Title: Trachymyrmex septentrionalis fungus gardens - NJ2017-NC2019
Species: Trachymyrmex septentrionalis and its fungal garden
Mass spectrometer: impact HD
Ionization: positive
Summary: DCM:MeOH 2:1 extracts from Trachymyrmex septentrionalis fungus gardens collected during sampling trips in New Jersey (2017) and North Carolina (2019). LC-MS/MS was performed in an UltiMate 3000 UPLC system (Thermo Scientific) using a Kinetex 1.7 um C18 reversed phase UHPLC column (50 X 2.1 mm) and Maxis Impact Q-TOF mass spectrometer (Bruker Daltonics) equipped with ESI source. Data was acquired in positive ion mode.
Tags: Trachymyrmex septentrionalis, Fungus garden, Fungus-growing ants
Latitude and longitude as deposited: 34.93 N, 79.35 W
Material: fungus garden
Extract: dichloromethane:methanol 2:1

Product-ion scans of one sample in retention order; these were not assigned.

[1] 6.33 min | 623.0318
623.0319 | 1000
558.0148 | 279
541.0070 | 105
540.0045 | 833
478.9842 | 40
477.9858 | 326
475.9894 | 182
457.9785 | 62
455.9848 | 154
415.9663 | 124
413.9697 | 115
393.9633 | 164
373.9559 | 39
353.9464 | 47
351.9514 | 78
331.9453 | 101
289.9334 | 51
269.9223 | 46

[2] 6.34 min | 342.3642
342.3639 | 1000
340.3806 | 38
325.3529 | 56
324.3544 | 239
285.2841 | 21
284.2820 | 80
97.0724 | 26

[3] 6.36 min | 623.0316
623.0311 | 1000
558.0145 | 262
541.0062 | 80
540.0036 | 780
478.9794 | 38
477.9854 | 302
475.9907 | 159
457.9794 | 45
455.9822 | 161
415.9659 | 103
413.9720 | 124
395.9607 | 38
393.9633 | 193
353.9466 | 46
351.9518 | 76
333.9403 | 41
331.9461 | 82
290.9144 | 36
289.9330 | 52
269.9254 | 39

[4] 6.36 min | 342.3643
342.3645 | 1000
340.3824 | 19
325.3571 | 29
324.3518 | 146
285.2843 | 20
284.2808 | 45

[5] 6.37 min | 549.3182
549.3186 | 1000
547.4927 | 13
547.4363 | 28
547.3675 | 39
547.3183 | 20
546.4946 | 10
546.3843 | 12
403.2418 | 10
401.2252 | 30
296.3170 | 19
268.2838 | 13
173.1127 | 11
147.0204 | 123
135.0957 | 12
123.0556 | 10
119.0611 | 12
119.0232 | 15
81.0374 | 14

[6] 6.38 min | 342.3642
342.3640 | 1000
340.3842 | 24
340.3435 | 13
325.3564 | 65
324.3525 | 208
285.2884 | 13
284.2824 | 56

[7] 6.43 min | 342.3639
342.3636 | 1000
340.3849 | 15
325.3553 | 38
324.3543 | 252
284.2798 | 13
95.0561 | 15
58.0319 | 14

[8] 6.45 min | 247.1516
219.1017 | 46
207.1014 | 44
189.0970 | 54
165.0941 | 94
149.0693 | 79
148.0638 | 345
124.0612 | 1000
107.0325 | 155

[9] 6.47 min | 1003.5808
1003.5807 | 1000
1001.5670 | 67
972.5944 | 208
971.5870 | 433
970.5837 | 635
939.5901 | 103
938.5951 | 197
937.5844 | 317
750.4343 | 75
734.4371 | 80
733.4323 | 94
695.3757 | 59
694.3710 | 138
693.3704 | 88
677.3646 | 71
529.2748 | 196
515.2631 | 74
489.2368 | 108
443.2353 | 141
260.1574 | 80
259.1544 | 206
195.0441 | 60

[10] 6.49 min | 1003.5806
1003.5801 | 1000
972.5907 | 162
971.5924 | 515
970.5828 | 706
969.5759 | 81
968.5704 | 76
939.5868 | 118
938.5885 | 198
937.5926 | 310
750.4301 | 88
734.4376 | 121
733.4396 | 87
694.3698 | 161
692.3594 | 67
677.3661 | 73
529.2730 | 140
516.2643 | 80
515.2548 | 172
459.2339 | 72
443.2386 | 76
260.1576 | 105
259.1573 | 306

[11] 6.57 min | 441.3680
441.3674 | 1000
423.3545 | 53
288.2296 | 42
287.2246 | 112
235.1516 | 56
233.1752 | 66
215.1621 | 37
191.1603 | 50
189.1445 | 50
177.1429 | 34
161.1101 | 35
159.0948 | 41
149.1094 | 34
149.0740 | 76
147.0949 | 40
135.0927 | 84
123.0911 | 45
121.0753 | 31
119.0588 | 31
109.0737 | 54
107.0578 | 46
95.0567 | 49

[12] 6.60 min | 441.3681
441.3678 | 1000
423.3572 | 44
288.2286 | 26
287.2254 | 130
235.1542 | 43
233.1749 | 71
215.1633 | 29
191.1595 | 55
189.1451 | 61
177.1439 | 47
175.1281 | 29
149.1096 | 38
149.0737 | 85
137.1088 | 29
135.0928 | 73
133.0765 | 35
123.0911 | 38
121.0751 | 34
119.0591 | 30
109.0739 | 41
107.0583 | 30
95.0565 | 40

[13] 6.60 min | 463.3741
428.3573 | 273
427.3505 | 425
409.3396 | 421
400.3603 | 162
399.3549 | 616
382.3471 | 295
381.3441 | 1000
241.1810 | 262
227.1647 | 176
201.1454 | 185
187.1295 | 179
173.1126 | 151
161.1108 | 274
159.0953 | 473
147.0939 | 386
145.0784 | 412
135.0928 | 154
133.0760 | 253
123.0908 | 164
109.0745 | 232
107.0572 | 227
95.0561 | 252

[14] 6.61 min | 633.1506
633.1503 | 1000
631.5308 | 50
631.4423 | 116
630.5396 | 46
630.4472 | 44
630.4149 | 40
431.3106 | 53
373.0904 | 37
361.0258 | 42
360.0196 | 56
358.0608 | 55
357.0597 | 118
356.0581 | 56
355.0611 | 63
317.2010 | 101
301.0458 | 52
300.0461 | 41
299.0529 | 61
271.1907 | 34
223.0481 | 94
221.1006 | 71
133.0782 | 42

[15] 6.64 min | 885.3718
885.3746 | 1000
808.3276 | 218
807.3237 | 341
769.3011 | 66
768.2939 | 296
767.2934 | 570
729.2766 | 57
690.2454 | 130
689.2468 | 301
650.2161 | 73
649.2115 | 239
576.2663 | 131
575.2627 | 329
571.1631 | 64
515.2413 | 141
495.1305 | 74
442.3713 | 191
441.3675 | 390
377.0455 | 74
120.0641 | 62
119.0596 | 612
91.0247 | 78

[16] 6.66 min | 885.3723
885.3719 | 1000
808.3284 | 228
807.3271 | 454
769.3005 | 65
768.2957 | 264
767.2927 | 553
729.2779 | 87
690.2489 | 136
689.2449 | 337
650.2154 | 105
649.2133 | 274
576.2664 | 149
575.2642 | 378
571.1611 | 90
515.2405 | 107
495.1321 | 63
455.0963 | 61
441.3665 | 92
377.0476 | 105
120.0620 | 66
119.0596 | 708
91.0247 | 60

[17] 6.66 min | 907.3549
907.3549 | 1000
905.6172 | 24
904.5750 | 48
903.6463 | 11
903.5760 | 25
808.3334 | 9
662.3053 | 24
661.3015 | 50
577.2689 | 10
576.2724 | 25
575.2665 | 57
548.2603 | 12
547.2617 | 19
515.1972 | 12
507.3683 | 20
489.3450 | 9
488.2542 | 10
445.3313 | 11
442.3680 | 19
441.3677 | 14
411.3514 | 9
184.0554 | 15

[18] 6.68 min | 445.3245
445.3241 | 975
443.3746 | 71
443.3380 | 50
443.2240 | 32
442.3692 | 174
428.4209 | 37
425.3686 | 33
424.3619 | 37
387.3094 | 36
386.3044 | 240
385.3006 | 1000
160.0982 | 33
151.0535 | 32
149.0730 | 79
147.0935 | 43
135.0934 | 36
133.0759 | 36
123.0920 | 54
119.0597 | 36
109.0742 | 46
107.0560 | 51
95.0562 | 53

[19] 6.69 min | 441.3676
441.3667 | 339
439.3516 | 1000
423.3567 | 51
385.3001 | 166
287.2260 | 86
233.1758 | 71
233.1379 | 54
205.1415 | 55
191.1598 | 52
189.1455 | 66
175.1285 | 54
173.1120 | 46
149.1092 | 57
149.0732 | 168
147.0937 | 45
137.1095 | 56
135.0926 | 76
133.0770 | 50
121.0750 | 65
109.0736 | 67
107.0576 | 63
95.0564 | 51

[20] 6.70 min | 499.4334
497.5465 | 492
497.3588 | 138
496.5424 | 1000
455.3434 | 167
445.4013 | 150
296.3197 | 254
269.2932 | 190
268.2867 | 340
240.2537 | 357
237.2077 | 172
219.1937 | 169
209.1733 | 170
191.1617 | 343
149.1105 | 151
139.0876 | 153
135.0948 | 282
123.0908 | 146
121.0740 | 146
109.0732 | 143
107.0573 | 140
97.0715 | 172
95.0570 | 210

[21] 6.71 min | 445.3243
445.3238 | 1000
442.3712 | 53
387.3141 | 21
386.3039 | 280
385.3009 | 938
157.0819 | 23
147.0950 | 22
145.0769 | 20
137.0702 | 25
133.0772 | 48
121.0731 | 21
95.0557 | 19

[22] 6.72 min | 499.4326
497.5484 | 374
497.3680 | 104
497.3084 | 162
496.5414 | 1000
496.3032 | 142
479.3422 | 112
478.5340 | 76
456.3456 | 143
455.3450 | 118
296.3207 | 138
268.2872 | 398
240.2526 | 342
237.2138 | 77
209.1717 | 79
135.0928 | 119
123.0183 | 73
121.0775 | 117
109.0760 | 83
97.0709 | 103
95.0562 | 199
83.0540 | 86
81.0382 | 88

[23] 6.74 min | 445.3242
445.3239 | 1000
443.3363 | 27
442.3710 | 30
427.3558 | 36
427.2430 | 19
387.3094 | 42
386.3049 | 282
385.3010 | 867
227.1667 | 18
165.0706 | 23
159.0960 | 33
147.0943 | 25
145.0776 | 19
121.0738 | 21
109.0731 | 19

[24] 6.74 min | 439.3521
439.3519 | 1000
437.1862 | 70
423.3566 | 54
421.3373 | 57
301.2069 | 38
287.2255 | 101
233.1381 | 68
191.1608 | 108
189.1476 | 81
175.1281 | 51
163.0912 | 40
159.0953 | 45
149.1086 | 79
149.0731 | 110
137.1091 | 51
135.0926 | 83
133.0772 | 46
123.0924 | 58
121.0745 | 129
119.0596 | 39
109.0745 | 64
95.0571 | 72

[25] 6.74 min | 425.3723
228.9842 | 479
217.1779 | 463
214.9685 | 582
212.9891 | 911
203.1615 | 562
196.9926 | 601
194.9780 | 604
191.1605 | 465
189.1451 | 444
178.9809 | 663
175.1290 | 475
161.1102 | 466
149.1094 | 853
147.0947 | 731
135.0930 | 971
133.0769 | 898
123.0919 | 653
121.0754 | 1000
119.0593 | 448
109.0740 | 640
107.0574 | 620
95.0566 | 774

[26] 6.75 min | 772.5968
593.5313 | 169
592.5306 | 348
575.5208 | 217
574.5175 | 500
562.5132 | 76
556.5065 | 145
310.2633 | 88
301.2812 | 202
300.2793 | 1000
293.2557 | 99
292.2518 | 496
282.2662 | 85
280.2503 | 160
276.2256 | 149
275.2247 | 592
274.2391 | 330
257.2124 | 248
247.2285 | 149
245.2138 | 91
184.0555 | 120
155.1222 | 112
145.0783 | 93

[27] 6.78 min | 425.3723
265.0626 | 420
228.9852 | 1000
214.9687 | 632
212.9900 | 729
198.9730 | 452
196.9928 | 547
194.9771 | 585
189.1445 | 500
180.9615 | 457
178.9806 | 693
177.1429 | 437
175.1273 | 471
161.1110 | 614
149.1097 | 631
147.0947 | 613
135.0921 | 771
133.0773 | 434
123.0909 | 476
121.0752 | 573
109.0740 | 774
107.0581 | 564
95.0568 | 523

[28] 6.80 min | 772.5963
593.5275 | 161
592.5266 | 416
575.5211 | 228
574.5198 | 492
556.5049 | 222
310.2651 | 145
301.2811 | 175
300.2777 | 1000
293.2564 | 109
292.2516 | 468
282.2664 | 139
280.2534 | 208
276.2277 | 162
275.2246 | 521
274.2390 | 297
257.2132 | 246
245.2123 | 145
184.0531 | 242
155.1216 | 118
145.0793 | 110
131.0616 | 125
121.0748 | 131

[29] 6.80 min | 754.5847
736.5744 | 146
576.5050 | 144
575.5197 | 174
574.5164 | 386
558.5201 | 192
557.5110 | 186
556.5087 | 413
300.2769 | 241
293.2560 | 125
292.2513 | 278
290.2364 | 224
276.2264 | 148
275.2259 | 742
274.2398 | 1000
257.2134 | 497
245.2120 | 345
193.1767 | 171
159.0947 | 138
145.0782 | 239
133.0769 | 113
131.0614 | 135
95.0559 | 202

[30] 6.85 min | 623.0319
623.0315 | 1000
558.0144 | 287
541.0075 | 87
540.0039 | 881
478.9849 | 43
477.9853 | 323
475.9895 | 197
457.9774 | 54
455.9831 | 169
415.9668 | 115
413.9711 | 128
395.9593 | 37
393.9647 | 208
373.9552 | 36
351.9503 | 73
331.9442 | 99
329.9481 | 38
289.9317 | 60
269.9234 | 37

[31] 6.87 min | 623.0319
623.0312 | 1000
558.0154 | 319
541.0061 | 91
540.0039 | 889
478.9858 | 44
477.9859 | 358
475.9902 | 208
457.9786 | 61
455.9822 | 199
415.9656 | 133
413.9708 | 132
393.9640 | 202
373.9574 | 40
353.9462 | 42
351.9510 | 74
331.9441 | 105
329.9492 | 41
291.9263 | 41
289.9311 | 65
287.9362 | 36

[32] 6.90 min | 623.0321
623.0314 | 1000
558.0154 | 323
541.0071 | 105
540.0040 | 910
478.9889 | 39
477.9862 | 372
475.9898 | 188
457.9782 | 56
455.9831 | 169
415.9671 | 123
413.9712 | 125
395.9594 | 39
393.9639 | 235
373.9570 | 42
353.9475 | 41
351.9525 | 77
331.9456 | 110
290.9147 | 44
289.9317 | 61
287.9356 | 47
269.9230 | 45

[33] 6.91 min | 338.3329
338.3316 | 322
296.3186 | 69
284.2800 | 1000
256.2471 | 105
205.1759 | 65
149.1109 | 154
139.0883 | 143
128.0833 | 117
123.0910 | 102
121.0767 | 72
111.0535 | 70
109.0738 | 180
107.0586 | 185
100.0476 | 107
97.0733 | 166
97.0359 | 113
95.0569 | 180
93.0404 | 65
86.0308 | 82
83.0539 | 165
79.0219 | 64
69.0374 | 94

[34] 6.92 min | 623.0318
623.0319 | 1000
558.0139 | 303
541.0089 | 95
540.0037 | 866
477.9854 | 329
475.9897 | 188
457.9780 | 50
455.9815 | 174
415.9673 | 133
413.9710 | 119
393.9649 | 214
373.9580 | 45
353.9470 | 60
351.9514 | 83
333.9407 | 41
331.9445 | 118
329.9495 | 40
290.9156 | 38
289.9323 | 57
269.9233 | 37

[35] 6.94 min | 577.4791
577.4783 | 1000
575.4155 | 37
574.5004 | 9
574.4097 | 15
535.3307 | 13
494.4269 | 12
493.4172 | 51
479.3012 | 15
173.1149 | 11
135.0951 | 12
109.0753 | 16

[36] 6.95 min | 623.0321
623.0317 | 1000
558.0156 | 284
541.0075 | 83
540.0038 | 824
478.9856 | 41
477.9849 | 330
475.9897 | 184
457.9794 | 46
455.9828 | 148
415.9667 | 108
413.9721 | 116
393.9647 | 188
353.9463 | 38
351.9499 | 71
331.9444 | 98
290.9153 | 36
289.9304 | 51

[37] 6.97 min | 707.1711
707.1703 | 1000
705.4948 | 104
705.4207 | 63
704.5337 | 94
704.4238 | 54
431.0825 | 62
411.3559 | 54
361.0184 | 97
360.0262 | 87
357.0584 | 161
356.0628 | 106
355.0637 | 54
301.0526 | 90
299.0518 | 148
286.9960 | 82
284.9948 | 63
225.0274 | 66
223.1281 | 55
184.0536 | 155
167.0348 | 56
165.0710 | 58
147.0949 | 86

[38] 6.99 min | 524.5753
524.5745 | 1000
522.5939 | 46
507.5663 | 52
506.5660 | 86
473.4313 | 25
300.3136 | 29
297.3222 | 65
296.3196 | 302
282.3046 | 26
272.2821 | 36
269.2900 | 57
268.2865 | 376
237.2078 | 81
219.1926 | 51
167.1233 | 31
163.1286 | 28
149.1111 | 46
139.0872 | 27
137.1081 | 23
135.0913 | 44
121.0750 | 33
107.0582 | 27

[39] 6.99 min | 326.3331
326.3315 | 1000
324.3162 | 136
195.0780 | 29
102.0640 | 44
88.0450 | 31

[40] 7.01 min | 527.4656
525.5775 | 563
525.4425 | 65
524.5736 | 1000
506.5646 | 98
491.4417 | 59
473.4333 | 84
300.3163 | 64
297.3231 | 91
296.3213 | 376
269.2918 | 90
268.2869 | 378
238.2098 | 62
237.2061 | 311
219.1950 | 162
163.1272 | 74
149.1102 | 122
137.1086 | 101
135.0934 | 100
123.0923 | 63
121.0749 | 117
109.0742 | 84
95.0558 | 83

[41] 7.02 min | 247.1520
166.0978 | 21
165.0927 | 106
148.0647 | 256
125.0645 | 43
124.0612 | 1000
107.0344 | 79

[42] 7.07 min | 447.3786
411.3561 | 452
394.3462 | 313
393.3444 | 1000
253.1807 | 289
189.1080 | 184
185.1119 | 234
175.0922 | 260
173.1120 | 363
171.0950 | 308
161.1098 | 199
159.0956 | 739
157.0798 | 703
149.1096 | 287
147.0951 | 353
145.0770 | 522
139.0514 | 299
135.0931 | 275
133.0777 | 369
131.0609 | 280
107.0575 | 218
105.0421 | 201
95.0556 | 318

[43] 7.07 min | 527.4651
525.5774 | 624
525.4459 | 45
524.5732 | 1000
524.4427 | 72
507.5719 | 45
506.5658 | 114
469.3585 | 32
300.3176 | 57
297.3223 | 105
296.3194 | 355
282.3037 | 27
272.2785 | 49
269.2903 | 93
268.2878 | 389
254.2718 | 25
237.2068 | 60
219.1958 | 31
149.1100 | 27
135.0924 | 40
109.0746 | 39
97.0725 | 32

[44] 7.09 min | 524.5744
524.5748 | 1000
522.5928 | 47
521.3664 | 8
507.5707 | 34
506.5624 | 66
301.3150 | 8
300.3148 | 27
298.3257 | 11
297.3245 | 74
296.3207 | 257
283.2505 | 10
272.2794 | 35
270.2982 | 12
269.2902 | 58
268.2872 | 298
254.2686 | 13
212.2173 | 9
167.0499 | 7
133.0765 | 8
123.0881 | 9
123.0154 | 10
109.0742 | 8

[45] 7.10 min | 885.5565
885.5579 | 1000
883.7229 | 7
883.6087 | 7
883.5530 | 9
870.5645 | 9
869.5624 | 38
828.5509 | 11
827.5468 | 17
825.5242 | 31
593.2745 | 18
592.2626 | 7
577.2712 | 15
576.2681 | 104
575.2635 | 289
548.2675 | 16
547.2695 | 34
516.2460 | 20
515.2420 | 68
487.2448 | 12
473.2352 | 15
459.2174 | 18
443.2263 | 7

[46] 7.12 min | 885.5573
885.5573 | 1000
883.6880 | 9
883.5963 | 11
883.5395 | 9
870.5618 | 13
869.5628 | 18
828.5651 | 11
827.5530 | 23
826.5412 | 17
825.5391 | 25
593.2764 | 9
577.2713 | 13
576.2685 | 72
575.2656 | 207
548.2693 | 8
547.2678 | 22
517.2404 | 9
516.2397 | 17
515.2393 | 54
487.2490 | 14
473.2307 | 15
459.2262 | 8

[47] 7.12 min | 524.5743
524.5742 | 1000
522.5971 | 55
522.4225 | 12
507.5668 | 29
506.5647 | 69
368.3766 | 9
301.3256 | 11
300.3156 | 31
298.3243 | 10
297.3233 | 76
296.3204 | 346
282.3094 | 23
273.2810 | 9
272.2815 | 52
270.2929 | 18
269.2907 | 80
268.2874 | 393
254.2692 | 20
217.1774 | 12
140.0480 | 9
121.0749 | 8
109.0710 | 10

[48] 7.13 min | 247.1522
165.0916 | 125
148.0630 | 312
125.0639 | 47
124.0616 | 1000
107.0322 | 103
106.0423 | 27

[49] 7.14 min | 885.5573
885.5569 | 1000
883.5922 | 10
881.6130 | 9
870.5679 | 9
869.5649 | 16
827.5543 | 11
826.5743 | 7
826.5241 | 8
825.5364 | 27
593.2747 | 11
592.2640 | 8
577.2725 | 13
576.2637 | 60
575.2667 | 178
547.2695 | 24
516.2419 | 18
515.2441 | 29
488.2549 | 10
487.2484 | 9
473.2290 | 13
459.2084 | 10
444.2265 | 6

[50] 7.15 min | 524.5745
524.5740 | 1000
522.5941 | 63
522.4208 | 10
507.5681 | 42
506.5645 | 96
300.3153 | 41
297.3246 | 74
296.3200 | 375
282.3060 | 14
272.2833 | 51
270.2940 | 15
269.2895 | 65
268.2876 | 404
254.2672 | 12
133.0792 | 8

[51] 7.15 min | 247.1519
245.2066 | 24
189.0936 | 27
186.0955 | 22
165.0925 | 122
148.0640 | 207
125.0658 | 42
124.0611 | 1000
107.0350 | 56
83.0295 | 50

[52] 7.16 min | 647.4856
647.4852 | 1000
645.4677 | 165
644.5377 | 22
644.4619 | 39
515.3308 | 15
411.3605 | 17
391.2340 | 32
335.2112 | 52
333.1971 | 15
326.3362 | 30
317.2031 | 23
315.1855 | 24
313.2629 | 16
237.0991 | 16
201.1482 | 15
189.1094 | 17
178.0406 | 33
177.0347 | 230
175.1294 | 15
149.1116 | 15
145.0049 | 49
125.0707 | 18

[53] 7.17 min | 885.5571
885.5560 | 1000
883.6979 | 7
883.6406 | 12
883.6080 | 7
882.6686 | 6
882.6241 | 6
870.5676 | 7
869.5701 | 10
828.5365 | 8
827.5472 | 25
826.5433 | 15
825.5375 | 26
593.2804 | 12
576.2681 | 35
575.2649 | 106
547.2687 | 20
516.2444 | 17
515.2437 | 32
500.2560 | 6
487.2479 | 10
473.2258 | 13
459.2130 | 12

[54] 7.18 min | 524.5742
524.5729 | 1000
522.5917 | 61
522.4395 | 9
522.4054 | 7
507.5677 | 25
506.5623 | 94
300.3216 | 25
298.3317 | 10
297.3238 | 94
296.3199 | 341
294.3067 | 8
283.2527 | 7
282.3036 | 18
272.2805 | 34
270.3006 | 11
269.2910 | 75
268.2866 | 335
254.2706 | 15
235.1138 | 7
209.0614 | 7
95.0552 | 15
81.0020 | 8

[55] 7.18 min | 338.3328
338.3327 | 1000
298.3013 | 46
256.2493 | 206
214.2012 | 71
186.1654 | 72
158.1331 | 59
135.0928 | 227
130.0980 | 85
121.0754 | 63
116.0800 | 224
111.0533 | 113
109.0734 | 68
107.0593 | 74
102.0638 | 344
100.0472 | 92
97.0723 | 112
95.0561 | 132
93.0404 | 93
88.0456 | 160
83.0557 | 201
81.0410 | 68
71.0539 | 52

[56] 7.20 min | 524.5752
524.5745 | 1000
522.5954 | 41
508.5739 | 14
507.5672 | 32
506.5633 | 86
300.3132 | 34
298.3259 | 15
297.3234 | 77
296.3197 | 338
282.3025 | 14
273.2885 | 12
272.2828 | 20
269.2911 | 70
268.2872 | 358
254.2706 | 13
251.1943 | 8
95.0571 | 9
83.0555 | 8
81.0411 | 10

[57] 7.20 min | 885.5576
885.5578 | 1000
883.6273 | 21
883.5477 | 6
882.6016 | 5
882.4995 | 8
828.5353 | 7
827.5440 | 15
826.5409 | 22
825.5378 | 29
608.2751 | 7
607.2562 | 7
594.2857 | 5
593.2669 | 6
577.2657 | 7
576.2686 | 32
575.2635 | 86
547.2667 | 26
516.2387 | 6
515.2422 | 24
473.2365 | 5
265.1304 | 6
95.0579 | 6

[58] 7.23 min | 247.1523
189.0950 | 35
186.0937 | 37
165.0908 | 120
148.0644 | 313
125.0637 | 97
124.0611 | 1000
107.0317 | 143

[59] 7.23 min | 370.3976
370.3968 | 1000
368.4167 | 98
368.3792 | 317
353.3856 | 51
352.3846 | 270
284.2763 | 25
266.9832 | 28
116.0798 | 32

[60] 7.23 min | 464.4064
464.4055 | 1000
447.3930 | 87
446.3936 | 262
437.4141 | 172
436.4092 | 382
418.3956 | 69
299.0512 | 68
296.3179 | 51
254.1600 | 124
226.1629 | 184
225.0259 | 87
208.1528 | 56
179.0512 | 45
177.0689 | 78
165.0330 | 58
151.0543 | 43
139.0527 | 47
137.0367 | 88
109.0721 | 45
97.0705 | 52
83.0548 | 57
81.0398 | 46
